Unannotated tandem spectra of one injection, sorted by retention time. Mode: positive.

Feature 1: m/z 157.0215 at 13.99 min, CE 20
n|m/z (Th)|Relative intensity
1|82.056|102
2|83.064|196
3|93.048|134
4|95.063|83
5|98.979|68
6|110.075|999
7|111.079|76

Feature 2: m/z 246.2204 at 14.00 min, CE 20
n|m/z (Th)|Relative intensity
1|88.079|999

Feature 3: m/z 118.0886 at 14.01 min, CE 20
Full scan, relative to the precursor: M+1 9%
n|m/z (Th)|Relative intensity
1|118.090|999

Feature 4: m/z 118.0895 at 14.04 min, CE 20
n|m/z (Th)|Relative intensity
1|118.089|999

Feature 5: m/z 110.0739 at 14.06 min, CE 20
n|m/z (Th)|Relative intensity
1|82.056|999

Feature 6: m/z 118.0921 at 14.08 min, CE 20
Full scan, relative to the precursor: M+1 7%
n|m/z (Th)|Relative intensity
1|118.091|999

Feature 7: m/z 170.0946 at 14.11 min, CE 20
n|m/z (Th)|Relative intensity
1|96.072|999
2|170.096|593

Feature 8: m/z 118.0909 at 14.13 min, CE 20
n|m/z (Th)|Relative intensity
1|118.090|999

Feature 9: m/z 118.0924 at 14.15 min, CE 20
n|m/z (Th)|Relative intensity
1|118.090|999

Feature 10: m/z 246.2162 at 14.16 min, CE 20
n|m/z (Th)|Relative intensity
1|88.079|206
2|106.089|230
3|246.212|999

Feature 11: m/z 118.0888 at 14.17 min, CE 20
n|m/z (Th)|Relative intensity
1|118.090|999

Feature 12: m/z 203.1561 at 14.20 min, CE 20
n|m/z (Th)|Relative intensity
1|70.068|999
2|71.063|369
3|116.074|576
4|133.102|281
5|203.155|366

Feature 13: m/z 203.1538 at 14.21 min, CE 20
n|m/z (Th)|Relative intensity
1|70.068|999
2|71.063|375
3|116.074|478
4|203.155|283

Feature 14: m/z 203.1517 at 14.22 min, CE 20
n|m/z (Th)|Relative intensity
1|70.068|999
2|71.063|413
3|116.075|441
4|203.155|514

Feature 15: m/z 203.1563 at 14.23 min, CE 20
n|m/z (Th)|Relative intensity
1|70.068|999
2|71.063|559
3|116.075|658
4|172.114|240
5|203.156|396

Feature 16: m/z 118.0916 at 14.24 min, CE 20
n|m/z (Th)|Relative intensity
1|118.090|999

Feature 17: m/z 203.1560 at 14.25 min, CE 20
n|m/z (Th)|Relative intensity
1|70.068|999
2|71.064|266
3|88.090|354
4|101.012|257
5|116.074|652
6|133.101|281
7|172.114|233
8|203.156|474

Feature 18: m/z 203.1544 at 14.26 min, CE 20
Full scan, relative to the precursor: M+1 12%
n|m/z (Th)|Relative intensity
1|70.068|999
2|71.063|418
3|88.090|190
4|116.074|347
5|203.155|375

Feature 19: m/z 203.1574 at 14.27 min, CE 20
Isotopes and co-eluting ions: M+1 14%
n|m/z (Th)|Relative intensity
1|70.068|999
2|71.064|717
3|88.090|182
4|115.089|171
5|116.075|731
6|133.102|206
7|158.134|175
8|172.112|281
9|203.156|580

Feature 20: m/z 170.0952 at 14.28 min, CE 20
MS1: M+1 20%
n|m/z (Th)|Relative intensity
1|96.072|999

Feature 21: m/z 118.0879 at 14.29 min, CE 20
n|m/z (Th)|Relative intensity
1|118.091|999

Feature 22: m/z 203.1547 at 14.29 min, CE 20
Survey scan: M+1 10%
n|m/z (Th)|Relative intensity
1|70.068|999
2|71.063|551
3|88.090|252
4|116.075|589
5|133.103|133
6|158.134|188
7|172.112|220
8|203.156|564

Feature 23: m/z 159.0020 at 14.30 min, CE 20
n|m/z (Th)|Relative intensity
1|98.979|999

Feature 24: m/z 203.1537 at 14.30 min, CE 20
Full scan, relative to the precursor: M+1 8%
n|m/z (Th)|Relative intensity
1|70.068|999
2|71.064|517
3|88.090|154
4|115.090|92
5|116.075|458
6|133.100|112
7|158.132|99
8|172.112|120
9|203.156|373

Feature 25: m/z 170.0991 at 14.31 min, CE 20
n|m/z (Th)|Relative intensity
1|96.072|999

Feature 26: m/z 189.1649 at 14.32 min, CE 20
n|m/z (Th)|Relative intensity
1|84.084|999

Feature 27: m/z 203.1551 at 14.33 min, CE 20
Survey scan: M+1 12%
n|m/z (Th)|Relative intensity
1|70.068|999
2|71.063|490
3|88.090|216
4|115.091|104
5|116.074|519
6|119.024|75
7|133.102|169
8|158.134|143
9|172.112|143
10|203.155|370

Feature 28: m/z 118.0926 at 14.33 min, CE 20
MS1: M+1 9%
n|m/z (Th)|Relative intensity
1|118.091|999

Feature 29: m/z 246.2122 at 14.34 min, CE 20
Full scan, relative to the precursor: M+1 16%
n|m/z (Th)|Relative intensity
1|88.079|302
2|106.090|283
3|228.203|245
4|246.212|999

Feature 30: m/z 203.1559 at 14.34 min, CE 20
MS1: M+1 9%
n|m/z (Th)|Relative intensity
1|70.068|999
2|71.063|466
3|88.090|250
4|115.090|118
5|116.075|534
6|133.101|116
7|158.133|133
8|172.113|145
9|203.155|396

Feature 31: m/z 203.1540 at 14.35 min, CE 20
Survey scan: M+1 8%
n|m/z (Th)|Relative intensity
1|70.068|999
2|71.063|573
3|72.084|82
4|88.090|196
5|115.091|103
6|116.075|522
7|119.023|82
8|133.102|158
9|158.134|196
10|172.113|138
11|203.157|510

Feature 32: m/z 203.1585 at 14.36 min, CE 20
n|m/z (Th)|Relative intensity
1|70.068|999
2|71.063|421
3|88.090|231
4|101.011|82
5|115.090|71
6|116.074|618
7|133.102|127
8|158.134|214
9|172.114|135
10|203.155|484

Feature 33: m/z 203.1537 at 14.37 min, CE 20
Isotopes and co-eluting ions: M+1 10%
n|m/z (Th)|Relative intensity
1|70.068|999
2|71.063|454
3|72.084|85
4|88.091|227
5|115.091|79
6|116.075|457
7|133.101|118
8|158.133|124
9|172.114|129
10|203.155|428

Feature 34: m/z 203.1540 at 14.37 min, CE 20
n|m/z (Th)|Relative intensity
1|70.068|999
2|71.063|476
3|88.090|266
4|115.091|94
5|116.075|568
6|133.102|184
7|158.133|180
8|172.113|105
9|203.155|504

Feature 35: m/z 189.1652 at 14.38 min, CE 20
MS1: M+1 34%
n|m/z (Th)|Relative intensity
1|84.084|999
2|130.091|590

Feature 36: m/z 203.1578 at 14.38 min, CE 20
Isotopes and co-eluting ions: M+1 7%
n|m/z (Th)|Relative intensity
1|70.068|999
2|71.063|491
3|72.084|63
4|88.091|265
5|115.091|82
6|116.075|466
7|133.102|196
8|158.135|124
9|172.112|131
10|203.157|425

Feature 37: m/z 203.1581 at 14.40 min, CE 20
n|m/z (Th)|Relative intensity
1|70.068|999
2|71.063|486
3|88.090|257
4|116.075|495
5|133.100|93
6|158.133|146
7|172.112|139
8|203.156|363

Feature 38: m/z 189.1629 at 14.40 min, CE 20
n|m/z (Th)|Relative intensity
1|84.084|999
2|130.090|259
3|189.164|395

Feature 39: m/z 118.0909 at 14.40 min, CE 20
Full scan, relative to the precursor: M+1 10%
n|m/z (Th)|Relative intensity
1|118.091|999

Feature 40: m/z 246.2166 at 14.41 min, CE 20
n|m/z (Th)|Relative intensity
1|81.073|679
2|88.079|999

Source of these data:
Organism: Homo sapiens
Acquired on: Bruker Impact II QqTOF
Material: serum
Clinical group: decompensated NAFLD-related cirrhosis
Method: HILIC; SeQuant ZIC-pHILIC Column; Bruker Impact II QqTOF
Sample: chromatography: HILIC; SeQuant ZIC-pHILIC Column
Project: Cirrhosis-related metabolomics study
Accession: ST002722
